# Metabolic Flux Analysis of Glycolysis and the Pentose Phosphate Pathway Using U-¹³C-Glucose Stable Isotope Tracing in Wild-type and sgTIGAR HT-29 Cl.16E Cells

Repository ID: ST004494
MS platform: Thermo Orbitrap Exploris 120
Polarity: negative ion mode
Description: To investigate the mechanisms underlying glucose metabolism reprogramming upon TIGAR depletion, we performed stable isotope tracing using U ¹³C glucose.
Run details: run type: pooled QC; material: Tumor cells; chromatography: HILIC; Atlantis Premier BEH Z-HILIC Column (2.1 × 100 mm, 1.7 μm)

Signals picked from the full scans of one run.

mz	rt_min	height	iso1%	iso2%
288.0896	4.91	2.5e4	-	-
173.0932	4.92	4.0e4	-	-
321.1304	4.92	2.2e4	-	-
320.0922	4.92	3.6e4	-	-
263.0126	4.93	7.9e4	9	-
359.1685	4.93	3.6e4	16	-
198.9756	4.93	2.8e4	-	-
345.0156	4.94	6.0e4	-	-
173.0820	4.96	5.1e4	-	-
273.0551	4.97	8.5e4	12	7
174.0231	4.97	7.0e4	-	-
295.0368	4.97	2.7e4	-	-
368.0632	5.00	2.4e5	11	3
218.0112	5.00	4.3e4	-	-
371.0377	5.00	6.7e4	-	-
187.9999	5.00	6.0e4	-	-
344.0188	5.00	2.6e4	-	-
174.0885	5.00	2.5e4	-	-
216.0238	5.01	5.0e4	-	-
378.0978	5.02	1.2e5	13	-
245.0779	5.02	2.6e4	-	-
243.0276	5.03	1.3e5	8	-
271.9738	5.03	4.3e4	10	-
195.9058	5.05	1.6e5	9	-
246.9813	5.05	8.9e4	-	-
192.9114	5.05	5.4e4	-	-
165.0194	5.05	3.1e4	-	-
364.9607	5.05	2.4e4	-	-
286.9738	5.05	2.2e4	-	-
225.9945	5.06	3.4e4	-	-
259.0129	5.07	2.1e5	7	5
280.9783	5.07	4.2e4	-	-
198.9918	5.07	2.6e4	-	-
271.4728	5.08	1.7e5	-	-
241.0119	5.09	8.1e4	-	-
185.0567	5.10	1.5e5	6	-
158.0459	5.10	1.0e5	-	-
167.0463	5.10	7.4e4	-	-
391.0999	5.11	7.7e4	-	-
227.2016	5.11	3.9e4	-	-
272.4715	5.11	3.6e4	-	-
241.2173	5.11	3.2e4	-	-
334.0078	5.11	3.1e4	-	-
159.0664	5.11	2.3e4	-	-
236.0307	5.12	1.7e5	-	-
202.0788	5.12	1.7e5	12	-
215.0459	5.12	1.7e5	-	-
272.0073	5.12	1.5e5	8	28
203.0869	5.12	1.0e5	-	-
171.0065	5.12	1.0e5	-	-
318.0336	5.12	9.1e4	-	-
201.0712	5.12	7.6e4	-	-
315.0002	5.12	5.9e4	-	-
376.1012	5.12	5.4e4	-	-
237.9731	5.12	2.9e4	-	-
253.9873	5.12	2.8e4	-	-
150.9708	5.12	2.8e4	-	-
234.0153	5.12	2.7e4	-	-
298.1297	5.12	7.8e4	-	-
333.0591	5.12	4.5e4	-	-
214.2627	5.12	4.2e4	-	-
269.1394	5.12	4.0e4	-	-
378.0419	5.12	3.6e4	37	-
189.9792	5.12	3.6e4	-	-
293.0989	5.12	3.5e4	-	-
157.0358	5.12	3.3e4	-	-
284.2676	5.12	3.1e4	-	-
355.0889	5.12	3.1e4	-	-
324.0937	5.13	1.8e5	9	-
155.0463	5.13	6.0e4	-	-
383.1197	5.13	5.6e4	-	-
161.0569	5.13	4.5e4	-	-
377.0854	5.13	4.3e4	-	-
246.0343	5.13	3.7e4	-	-
236.0778	5.13	3.4e4	-	-
256.9812	5.13	2.3e4	-	-
331.1624	5.14	2.0e4	-	-
258.0473	5.16	2.4e4	-	-
263.0126	5.17	7.3e4	7	-
387.0260	5.18	1.6e5	12	5
283.0286	5.18	1.0e5	19	-
270.0031	5.18	8.3e4	-	-
328.9844	5.18	5.1e4	10	-
175.0613	5.18	4.4e4	-	-
245.1143	5.18	3.1e4	-	-
198.9756	5.19	2.8e4	-	-
286.9738	5.19	2.2e4	-	-
246.9812	5.20	9.1e4	-	-
280.9783	5.20	3.8e4	-	-
200.9547	5.20	2.4e4	-	-
282.9578	5.21	5.3e4	-	-
345.0155	5.21	4.8e4	14	-
262.9552	5.21	2.1e4	-	-
216.9813	5.22	5.4e4	-	-
225.9945	5.22	3.8e4	-	-
364.9608	5.22	2.8e4	-	-
271.9984	5.23	3.3e4	-	-
365.0316	5.23	3.0e4	-	-
330.9603	5.23	2.4e4	-	-
267.0722	5.25	2.1e5	11	2
